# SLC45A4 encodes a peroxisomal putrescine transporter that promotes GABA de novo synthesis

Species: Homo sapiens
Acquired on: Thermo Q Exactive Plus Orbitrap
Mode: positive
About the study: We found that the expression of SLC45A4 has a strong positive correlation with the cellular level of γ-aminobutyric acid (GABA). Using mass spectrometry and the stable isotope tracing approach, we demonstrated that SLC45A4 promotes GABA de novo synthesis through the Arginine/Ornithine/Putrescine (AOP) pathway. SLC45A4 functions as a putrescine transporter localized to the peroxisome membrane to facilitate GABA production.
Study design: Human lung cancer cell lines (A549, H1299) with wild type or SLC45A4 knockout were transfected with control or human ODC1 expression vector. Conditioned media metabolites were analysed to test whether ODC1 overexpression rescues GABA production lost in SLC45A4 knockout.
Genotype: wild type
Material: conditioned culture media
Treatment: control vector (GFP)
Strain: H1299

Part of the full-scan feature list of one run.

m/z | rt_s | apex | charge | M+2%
177.135 | 294 | 5.6e4 | - | -
119.084 | 295 | 5.7e4 | - | -
120.091 | 295 | 7.9e4 | - | -
105.105 | 295 | 4.7e4 | - | -
140.068 | 296 | 1.3e5 | - | -
114.103 | 296 | 2.4e5 | - | -
232.023 | 297 | 6.6e4 | - | -
574.912 | 297 | 6.2e4 | - | -
591.938 | 297 | 5.5e4 | - | -
270.074 | 297 | 4.5e4 | - | -
269.016 | 297 | 1.2e5 | - | -
233.005 | 297 | 4.4e4 | - | -
230.989 | 299 | 1.0e5 | - | -
591.938 | 300 | 2.0e5 | 1 | -
550.913 | 300 | 1.0e5 | - | -
588.959 | 300 | 6.7e4 | - | -
533.885 | 300 | 6.2e4 | - | -
363.228 | 300 | 4.9e4 | - | -
574.912 | 301 | 2.0e5 | - | -
538.881 | 301 | 1.6e5 | 1 | -
556.910 | 301 | 1.6e5 | - | -
576.911 | 301 | 1.5e5 | - | -
610.932 | 301 | 6.5e4 | - | -
567.941 | 301 | 5.5e4 | - | -
619.882 | 301 | 5.3e4 | - | -
615.941 | 301 | 5.0e4 | - | -
612.942 | 301 | 4.8e4 | - | -
598.914 | 301 | 5.0e4 | - | -
243.083 | 301 | 5.0e4 | - | -
254.005 | 302 | 1.4e5 | - | -
129.019 | 303 | 4.7e4 | - | -
289.293 | 303 | 4.7e4 | - | -
249.050 | 304 | 1.6e5 | - | -
198.186 | 304 | 4.7e4 | - | -
264.061 | 305 | 9.2e4 | - | -
591.939 | 306 | 2.7e5 | 1 | -
268.212 | 306 | 5.4e4 | - | -
482.406 | 306 | 4.8e4 | - | -
574.912 | 307 | 2.3e5 | 1 | 97
550.914 | 307 | 1.2e5 | - | -
533.885 | 307 | 7.9e4 | - | -
610.932 | 307 | 7.6e4 | - | -
567.941 | 307 | 5.3e4 | - | -
600.923 | 307 | 4.8e4 | - | -
342.239 | 307 | 4.6e4 | - | -
535.884 | 307 | 2.4e5 | 1 | -
214.988 | 307 | 1.6e5 | - | -
595.935 | 307 | 1.2e5 | - | -
588.960 | 307 | 1.2e5 | - | -
540.891 | 307 | 1.2e5 | - | -
612.942 | 307 | 7.6e4 | - | -
619.883 | 307 | 7.4e4 | - | -
402.117 | 307 | 6.9e4 | - | -
595.914 | 307 | 5.5e4 | - | -
324.275 | 307 | 5.0e4 | - | -
228.196 | 308 | 6.6e4 | - | -
201.976 | 308 | 6.4e4 | - | -
187.058 | 311 | 2.2e5 | - | -
182.978 | 311 | 2.0e5 | - | -
182.102 | 311 | 5.3e4 | - | -
279.074 | 311 | 5.2e4 | - | -
133.983 | 311 | 1.3e5 | - | -
259.105 | 311 | 6.5e4 | - | -
199.073 | 311 | 4.9e4 | - | -
168.138 | 311 | 4.6e4 | - | -
227.992 | 312 | 1.3e5 | - | -
229.987 | 312 | 5.6e4 | - | -
200.201 | 312 | 5.3e4 | - | -
591.938 | 312 | 2.3e5 | 1 | -
550.913 | 312 | 8.8e4 | - | -
574.912 | 313 | 1.8e5 | 1 | -
610.932 | 313 | 7.7e4 | - | -
533.885 | 313 | 7.3e4 | - | -
230.248 | 313 | 7.1e4 | - | -
327.142 | 313 | 5.4e4 | - | -
326.217 | 313 | 5.3e4 | - | -
237.169 | 313 | 4.6e4 | - | -
403.101 | 313 | 4.5e4 | - | -
205.148 | 313 | 8.7e4 | - | -
304.285 | 313 | 7.0e4 | - | -
369.224 | 313 | 5.8e4 | - | -
322.186 | 313 | 5.6e4 | - | -
598.914 | 313 | 4.7e4 | - | -
437.291 | 314 | 1.3e5 | 2 | -
548.365 | 314 | 1.1e5 | - | -
680.443 | 314 | 8.1e4 | - | -
503.331 | 314 | 6.9e4 | - | -
355.233 | 314 | 4.8e4 | - | -
286.126 | 314 | 4.6e4 | - | -
226.165 | 314 | 4.6e4 | - | -
185.129 | 314 | 4.5e4 | - | -
101.071 | 314 | 1.6e5 | - | -
415.278 | 314 | 1.2e5 | 2 | -
169.170 | 314 | 1.1e5 | - | -
460.312 | 314 | 1.1e5 | - | -
504.338 | 314 | 1.0e5 | - | -
636.417 | 314 | 9.6e4 | - | -
393.265 | 314 | 9.1e4 | - | -
416.286 | 314 | 8.4e4 | - | -
240.181 | 314 | 7.7e4 | - | -
395.239 | 314 | 7.1e4 | - | -
724.470 | 314 | 6.9e4 | - | -
371.252 | 314 | 5.3e4 | - | -
368.255 | 314 | 5.1e4 | - | -
250.058 | 314 | 4.8e4 | - | -
130.159 | 315 | 2.8e5 | - | -
263.160 | 315 | 2.4e5 | - | -
307.187 | 315 | 1.7e5 | - | -
351.213 | 315 | 1.2e5 | - | -
226.034 | 315 | 1.0e5 | - | -
459.304 | 315 | 1.0e5 | 2 | -
592.391 | 315 | 9.6e4 | - | -
166.098 | 315 | 7.0e4 | - | -
297.218 | 315 | 1.3e5 | - | -
328.212 | 315 | 8.7e4 | - | -
481.317 | 315 | 8.5e4 | - | -
608.386 | 315 | 6.7e4 | - | -
209.139 | 315 | 5.9e4 | - | -
289.162 | 315 | 4.9e4 | - | -
219.134 | 316 | 1.7e5 | - | -
207.018 | 316 | 1.4e5 | - | -
520.334 | 316 | 1.2e5 | - | -
194.998 | 316 | 1.1e5 | - | -
564.360 | 316 | 8.6e4 | - | -
241.116 | 316 | 6.0e4 | - | -
267.180 | 316 | 5.9e4 | - | -
344.207 | 316 | 5.8e4 | - | -
174.149 | 316 | 5.7e4 | - | -
209.013 | 316 | 5.5e4 | - | -
211.181 | 316 | 4.5e4 | - | -
193.002 | 316 | 2.9e5 | - | -
165.055 | 316 | 2.1e5 | - | -
138.055 | 316 | 1.8e5 | - | -
169.002 | 316 | 6.3e4 | - | -
227.187 | 316 | 4.9e4 | - | -
216.980 | 316 | 4.9e4 | - | -
372.260 | 316 | 4.9e4 | - | -
208.935 | 316 | 8.2e4 | - | -
123.044 | 316 | 6.7e4 | - | -
214.984 | 317 | 8.7e4 | - | -
200.968 | 317 | 6.7e4 | - | -
432.281 | 317 | 2.6e5 | 1 | -
178.986 | 317 | 1.1e5 | - | -
560.328 | 317 | 4.7e4 | - | -
180.982 | 317 | 4.6e4 | - | -
136.076 | 318 | 2.0e5 | - | -
591.938 | 318 | 1.1e5 | - | -
574.912 | 318 | 7.1e4 | - | -
610.932 | 318 | 5.9e4 | - | -
562.846 | 318 | 1.1e5 | - | -
163.100 | 318 | 8.7e4 | - | -
650.396 | 318 | 1.4e5 | 2 | -
185.165 | 318 | 1.1e5 | - | -
301.205 | 318 | 9.0e4 | - | -
137.071 | 318 | 5.1e4 | - | -
460.276 | 318 | 4.7e4 | - | -
606.370 | 319 | 1.8e5 | 2 | -
476.307 | 319 | 1.7e5 | - | -
628.383 | 319 | 1.5e5 | 1 | -
345.232 | 319 | 9.4e4 | - | -
253.045 | 319 | 7.0e4 | - | -
107.967 | 319 | 1.0e5 | - | -
518.819 | 319 | 7.0e4 | - | -
716.436 | 319 | 6.5e4 | - | -
694.924 | 319 | 6.5e4 | - | -
738.448 | 320 | 4.9e4 | - | -
261.131 | 320 | 1.4e5 | - | -
628.885 | 320 | 1.2e5 | - | -
694.422 | 320 | 1.0e5 | - | -
323.197 | 320 | 5.4e4 | - | -
716.937 | 320 | 5.2e4 | - | -
584.357 | 321 | 1.8e5 | 2 | -
540.331 | 321 | 1.7e5 | 2 | -
518.318 | 321 | 1.6e5 | - | -
474.292 | 321 | 1.2e5 | 2 | -
672.409 | 321 | 1.2e5 | 2 | -
496.305 | 321 | 1.0e5 | 2 | -
322.213 | 321 | 7.9e4 | - | -
430.265 | 321 | 6.3e4 | - | -
253.175 | 321 | 5.8e4 | - | -
562.344 | 321 | 1.7e5 | - | -
232.047 | 321 | 7.5e4 | - | -
146.019 | 321 | 5.3e4 | - | -
574.912 | 322 | 8.6e4 | - | -
610.933 | 322 | 5.8e4 | - | -
451.289 | 322 | 5.2e4 | - | -
591.938 | 322 | 1.4e5 | - | -
550.912 | 322 | 5.6e4 | - | -
183.161 | 323 | 4.8e4 | - | -
174.113 | 323 | 1.5e5 | - | -
128.954 | 323 | 9.1e4 | - | -
305.158 | 323 | 6.8e4 | - | -
202.001 | 324 | 1.9e5 | - | -
141.984 | 324 | 1.7e5 | - | -
218.108 | 324 | 5.2e4 | - | -
181.015 | 324 | 1.8e5 | - | -
206.028 | 324 | 5.4e4 | - | -
319.137 | 324 | 4.8e4 | - | -
245.100 | 324 | 9.9e4 | - | -
218.023 | 324 | 6.1e4 | - | -
279.920 | 324 | 4.4e4 | - | -
200.034 | 325 | 1.4e5 | - | -
262.982 | 325 | 8.7e4 | - | -
203.934 | 325 | 8.5e4 | - | -
241.973 | 325 | 6.7e4 | - | -
452.278 | 325 | 6.3e4 | - | -
177.112 | 325 | 4.7e4 | - | -
184.057 | 326 | 6.6e4 | - | -
192.139 | 326 | 5.0e4 | - | -
162.907 | 327 | 2.3e5 | - | -
309.218 | 327 | 7.2e4 | - | -
124.024 | 327 | 5.4e4 | - | -
591.938 | 327 | 2.3e5 | - | -
225.072 | 327 | 1.6e5 | - | -
280.954 | 327 | 1.5e5 | - | -
206.078 | 327 | 1.4e5 | - | -
159.970 | 327 | 1.3e5 | - | -
574.912 | 327 | 1.2e5 | - | -
185.022 | 327 | 1.1e5 | - | -
610.933 | 327 | 8.4e4 | - | -
597.913 | 327 | 8.3e4 | - | -
550.913 | 327 | 7.0e4 | - | -
183.010 | 327 | 6.9e4 | - | -
588.959 | 327 | 5.4e4 | - | -
473.302 | 327 | 4.9e4 | - | -
394.353 | 327 | 4.5e4 | - | -
216.028 | 327 | 1.4e5 | - | -
256.014 | 327 | 5.8e4 | - | -
89.055 | 327 | 4.6e4 | - | -
573.936 | 327 | 4.5e4 | - | -
184.046 | 328 | 1.2e5 | - | -
256.024 | 328 | 5.4e4 | - | -
318.264 | 328 | 5.3e4 | - | -
183.062 | 328 | 7.9e4 | - | -
187.058 | 328 | 6.5e4 | - | -
177.038 | 328 | 5.8e4 | - | -
166.055 | 328 | 5.6e4 | - | -
120.091 | 328 | 4.9e4 | - | -
186.996 | 328 | 4.5e4 | - | -
139.018 | 328 | 5.7e4 | - | -
204.994 | 329 | 1.4e5 | - | -
72.082 | 329 | 2.8e5 | - | -
250.995 | 329 | 4.8e4 | - | -
213.153 | 329 | 4.5e4 | - | -
178.123 | 330 | 1.9e5 | - | -
133.983 | 330 | 1.7e5 | - | -
160.097 | 330 | 1.3e5 | - | -
235.118 | 330 | 4.8e4 | - | -
591.938 | 331 | 1.4e5 | 1 | -
227.992 | 331 | 1.4e5 | - | -
127.123 | 331 | 8.9e4 | - | -
550.912 | 331 | 6.5e4 | - | -
229.987 | 332 | 4.9e4 | - | -
210.019 | 332 | 5.5e4 | - | -
169.986 | 332 | 5.0e4 | - | -
126.022 | 333 | 2.4e5 | - | -
204.123 | 333 | 1.4e5 | - | -
238.180 | 333 | 4.4e4 | - | -
186.953 | 334 | 5.3e4 | - | -
253.128 | 335 | 6.6e4 | - | -
591.938 | 336 | 2.2e5 | - | -
574.912 | 336 | 1.2e5 | - | -
429.275 | 336 | 5.0e4 | - | -
446.260 | 336 | 4.4e4 | - | -
120.056 | 336 | 4.7e4 | - | -
275.110 | 337 | 1.1e5 | - | -
158.013 | 337 | 6.5e4 | - | -
93.022 | 337 | 4.7e4 | - | -
298.186 | 338 | 7.7e4 | - | -
416.250 | 338 | 6.6e4 | - | -
163.109 | 339 | 5.6e4 | - | -
591.938 | 340 | 1.6e5 | - | -
178.108 | 340 | 4.9e4 | - | -
174.014 | 340 | 6.1e4 | - | -
550.912 | 340 | 5.4e4 | - | -
269.045 | 340 | 7.2e4 | - | -
437.291 | 340 | 4.5e4 | - | -
130.061 | 341 | 4.6e4 | - | -
233.100 | 341 | 5.6e4 | - | -
208.044 | 341 | 2.5e5 | - | -
242.053 | 341 | 7.7e4 | - | -
406.280 | 341 | 4.5e4 | - | -
335.106 | 342 | 1.9e5 | - | -
117.068 | 342 | 5.0e4 | - | -
100.051 | 342 | 6.4e4 | - | -
107.071 | 342 | 4.7e4 | - | -
141.066 | 343 | 4.6e4 | - | -
198.952 | 343 | 7.7e4 | - | -
123.941 | 343 | 4.9e4 | - | -
178.881 | 343 | 2.0e5 | - | -
197.968 | 343 | 1.0e5 | - | -
144.048 | 344 | 1.1e5 | - | -
278.956 | 344 | 8.3e4 | - | -
224.908 | 344 | 5.1e4 | - | -
157.097 | 344 | 4.9e4 | - | -
591.938 | 344 | 1.9e5 | - | -
550.912 | 344 | 5.7e4 | - | -
189.988 | 344 | 5.0e4 | - | -
209.261 | 345 | 1.6e5 | - | -
204.227 | 345 | 2.2e5 | - | -
144.928 | 345 | 1.4e5 | - | -
293.100 | 345 | 7.0e4 | - | -
291.084 | 345 | 1.5e5 | - | -
409.184 | 345 | 9.6e4 | - | -
202.970 | 345 | 9.2e4 | - | -
409.272 | 345 | 5.6e4 | - | -
122.946 | 345 | 4.6e4 | - | -
196.953 | 346 | 1.7e5 | - | -
191.983 | 346 | 9.2e4 | - | -
205.962 | 346 | 8.2e4 | - | -
257.090 | 346 | 7.4e4 | - | -
130.142 | 346 | 6.9e4 | - | -
195.855 | 346 | 5.1e4 | - | -
78.956 | 346 | 2.3e5 | - | -
294.930 | 346 | 1.9e5 | - | -
296.928 | 346 | 1.2e5 | - | -
236.916 | 346 | 9.7e4 | - | -
277.084 | 346 | 9.5e4 | - | -
81.989 | 346 | 6.2e4 | - | -
285.953 | 346 | 5.2e4 | - | -
231.100 | 347 | 2.7e5 | - | -
381.110 | 347 | 2.5e5 | 1 | -
96.928 | 347 | 2.0e5 | - | -
315.084 | 347 | 1.8e5 | - | -
122.925 | 347 | 1.2e5 | - | -
138.920 | 347 | 9.2e4 | - | -
122.965 | 347 | 6.6e4 | - | -
134.170 | 347 | 4.5e4 | - | -
165.931 | 347 | 2.3e5 | - | -
312.902 | 347 | 1.9e5 | - | -
139.915 | 347 | 1.4e5 | - | -
240.882 | 347 | 1.1e5 | - | -
162.900 | 347 | 1.0e5 | - | -
255.952 | 347 | 7.3e4 | - | -
319.116 | 347 | 6.3e4 | - | -
153.200 | 347 | 5.5e4 | - | -
298.924 | 347 | 4.5e4 | - | -
321.131 | 347 | 2.5e5 | - | -
178.874 | 347 | 2.3e5 | - | -
213.942 | 347 | 1.9e5 | - | -
365.157 | 347 | 1.7e5 | - | -
353.079 | 347 | 1.5e5 | 1 | -
217.048 | 347 | 1.4e5 | - | -
289.141 | 347 | 1.1e5 | - | -
314.898 | 347 | 8.8e4 | - | -
149.957 | 347 | 8.4e4 | - | -
196.853 | 347 | 7.6e4 | - | -
220.942 | 347 | 6.9e4 | - | -
453.210 | 347 | 6.2e4 | - | -
302.101 | 347 | 6.0e4 | - | -
379.137 | 347 | 5.8e4 | - | -
216.868 | 347 | 5.1e4 | - | -
347.183 | 347 | 4.7e4 | - | -
497.236 | 347 | 4.4e4 | - | -
261.074 | 348 | 1.6e5 | - | -
232.811 | 348 | 1.3e5 | - | -
214.926 | 348 | 1.3e5 | - | -
305.100 | 348 | 9.5e4 | - | -
255.063 | 348 | 9.0e4 | - | -
301.116 | 348 | 6.3e4 | - | -
349.126 | 348 | 6.2e4 | - | -
332.736 | 348 | 5.6e4 | - | -
258.074 | 348 | 5.1e4 | - | -
112.896 | 348 | 1.4e5 | - | -
249.073 | 348 | 1.1e5 | - | -
216.837 | 348 | 8.9e4 | - | -
401.175 | 348 | 8.7e4 | - | -
550.912 | 348 | 7.0e4 | - | -
275.089 | 348 | 4.4e4 | - | -
202.926 | 348 | 1.1e5 | - | -
635.856 | 348 | 8.3e4 | - | -
207.237 | 350 | 4.9e4 | - | -
400.182 | 350 | 2.7e5 | - | -
177.135 | 350 | 2.0e5 | - | -
219.027 | 350 | 1.8e5 | - | -
193.013 | 350 | 9.5e4 | - | -
263.146 | 350 | 5.4e4 | - | -
133.152 | 350 | 5.2e4 | - | -
316.995 | 350 | 5.0e4 | - | -
244.035 | 350 | 4.7e4 | - | -
221.007 | 350 | 8.5e4 | - | -
193.997 | 350 | 7.3e4 | - | -
100.087 | 351 | 9.8e4 | - | -
242.029 | 351 | 6.4e4 | - | -
205.048 | 351 | 5.0e4 | - | -
207.159 | 351 | 4.9e4 | - | -
135.176 | 351 | 2.1e5 | - | -
196.023 | 351 | 1.2e5 | - | -
126.991 | 351 | 7.7e4 | - | -
247.058 | 352 | 1.4e5 | - | -
252.171 | 352 | 1.2e5 | - | -
273.074 | 352 | 2.0e5 | - | -
203.032 | 352 | 8.5e4 | - | -
550.912 | 352 | 6.7e4 | - | -
454.936 | 352 | 5.6e4 | - | -
153.103 | 352 | 5.1e4 | - | -
312.166 | 352 | 5.1e4 | - | -
121.040 | 352 | 4.9e4 | - | -
240.028 | 352 | 2.3e5 | - | -
591.938 | 352 | 2.0e5 | - | -
